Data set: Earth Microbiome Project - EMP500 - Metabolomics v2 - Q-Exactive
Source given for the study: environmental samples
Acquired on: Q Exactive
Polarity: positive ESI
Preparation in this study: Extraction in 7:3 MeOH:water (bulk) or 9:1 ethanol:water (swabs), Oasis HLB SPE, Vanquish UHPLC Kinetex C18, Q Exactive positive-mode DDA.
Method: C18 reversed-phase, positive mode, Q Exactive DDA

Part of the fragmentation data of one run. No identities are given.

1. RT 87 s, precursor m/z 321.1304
58.9493; 5
72.9156; 5
163.0279; 22
189.0431; 10
207.0543; 25
233.0696; 24
251.0804; 13
277.0968; 30
303.1410; 100

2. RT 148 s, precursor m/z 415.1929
89.0597; 40
133.0858; 21
134.0894; 10
151.0341; 14
193.0649; 24
195.0602; 24
219.0809; 11
239.0867; 34
265.1024; 22
287.1464; 12
309.1289; 12
327.1397; 12
395.1848; 16
415.1913; 100

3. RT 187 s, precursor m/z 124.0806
58.0418; 22
71.0495; 12
73.0287; 100

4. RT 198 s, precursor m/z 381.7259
67.0160; 5
73.0649; 4
89.0598; 100
101.0742; 4
114.9558; 4
133.0858; 33
166.0906; 7
174.0741; 7
177.1123; 11

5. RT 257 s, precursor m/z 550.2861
63.9942; 6
80.9193; 6
89.0597; 17
97.9094; 6
133.0858; 15
163.0388; 8
207.0652; 100
254.8873; 6

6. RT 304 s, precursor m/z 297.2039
133.0649; 53
172.9817; 5
297.2043; 100

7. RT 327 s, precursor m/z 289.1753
81.0704; 3
90.9767; 100
171.1187; 4
220.9348; 21
221.9796; 4
230.2146; 3
289.1754; 95

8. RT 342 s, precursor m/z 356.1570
56.9654; 23
63.0096; 3
78.9682; 2
81.9087; 2
103.0756; 3
115.0067; 3
269.1789; 27
287.1905; 19
315.1305; 12
333.1412; 100
351.1516; 73

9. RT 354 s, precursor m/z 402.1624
51.0243; 3
52.9090; 3
110.9754; 8
128.9866; 5
146.9965; 11
174.8001; 4
192.9487; 8
210.9584; 84
228.9693; 100
246.9795; 8
278.9859; 4
361.1353; 51
379.1471; 83
397.1543; 5

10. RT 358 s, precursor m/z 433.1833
351.1306; 5
387.1519; 22
405.1622; 100
410.1688; 3
423.1729; 13
428.1781; 5

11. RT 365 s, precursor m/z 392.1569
79.0070; 2
113.0103; 2
153.8228; 3
175.8664; 3
242.8382; 3
277.0045; 3
278.0129; 4
307.2766; 3
351.1313; 5
369.1400; 18
387.1516; 100

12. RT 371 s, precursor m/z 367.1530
119.0864; 6
149.9284; 6
198.9648; 10
325.9126; 7
367.1523; 100

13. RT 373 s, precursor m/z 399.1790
67.0242; 2
85.0649; 3
142.9388; 20
185.0841; 2
245.1048; 3
296.2946; 15
299.2845; 2
358.1514; 5
399.1793; 100

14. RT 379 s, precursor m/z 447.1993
365.1474; 5
383.1572; 4
401.1666; 26
419.1776; 100
424.1848; 3
437.1901; 13
442.1924; 5

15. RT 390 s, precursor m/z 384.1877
56.9653; 18
122.0098; 4
297.2095; 56
315.2207; 20
343.1613; 21
361.1715; 100
379.1812; 54

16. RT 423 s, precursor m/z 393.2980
50.0044; 5
52.9585; 5
256.8898; 8
297.1971; 7
393.2968; 100

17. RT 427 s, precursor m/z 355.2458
187.0577; 14
355.2454; 100

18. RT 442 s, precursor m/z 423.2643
60.9580; 6
72.9904; 6
88.1159; 6
90.9771; 8
107.9214; 6
274.7744; 6
423.2650; 100

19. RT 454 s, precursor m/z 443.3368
62.9823; 5
77.0841; 3
129.0984; 4
140.9147; 10
177.1575; 4
221.0583; 13
289.2108; 6
380.2203; 4
387.0797; 5
425.2981; 5
443.3359; 100

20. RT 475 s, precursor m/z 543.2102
89.0598; 14
120.9661; 99
194.9851; 14
205.0602; 24
216.9097; 100
239.9751; 5
279.0803; 17
283.2629; 21
284.2666; 17
301.0032; 23

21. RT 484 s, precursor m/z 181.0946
59.8890; 5
116.9719; 100
139.9879; 30
148.9618; 10
181.0945; 63

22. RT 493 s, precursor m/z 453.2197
62.9822; 67
137.1754; 4
201.0976; 4
231.1692; 5
249.1803; 12
255.0771; 4
385.2324; 100

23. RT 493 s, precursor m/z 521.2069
62.9821; 65
93.0271; 5
249.1801; 13
353.0689; 6
385.2326; 100
498.7796; 7

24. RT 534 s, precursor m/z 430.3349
62.9329; 6
90.9765; 22
158.9645; 19
226.9518; 15
364.7259; 6
430.3351; 100

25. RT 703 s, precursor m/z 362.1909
90.9768; 11
108.0527; 7
125.1394; 6
158.9644; 9
266.7586; 6
271.7216; 6
296.0450; 7
342.1420; 6
362.1914; 100

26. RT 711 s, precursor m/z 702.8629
90.9767; 51
158.9641; 46
226.9516; 100
294.9406; 3
362.9263; 14

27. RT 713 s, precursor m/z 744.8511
64.9778; 47
90.9767; 5
152.9944; 4
200.9523; 100
256.2391; 5
294.7236; 5
336.9281; 23
404.1790; 5
404.9157; 7
503.8628; 5

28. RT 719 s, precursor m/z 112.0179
70.9421; 100
88.0043; 4
88.9525; 75
89.0020; 79
98.0073; 37
106.9630; 20

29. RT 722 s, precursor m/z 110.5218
72.9374; 4
77.9990; 20
87.0042; 100
88.0042; 16
90.9477; 5
96.0093; 6
97.0096; 5
108.9583; 3

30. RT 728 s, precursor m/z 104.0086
58.0657; 3
60.9869; 6
62.9295; 39
78.9973; 16
97.0077; 100
99.0034; 9
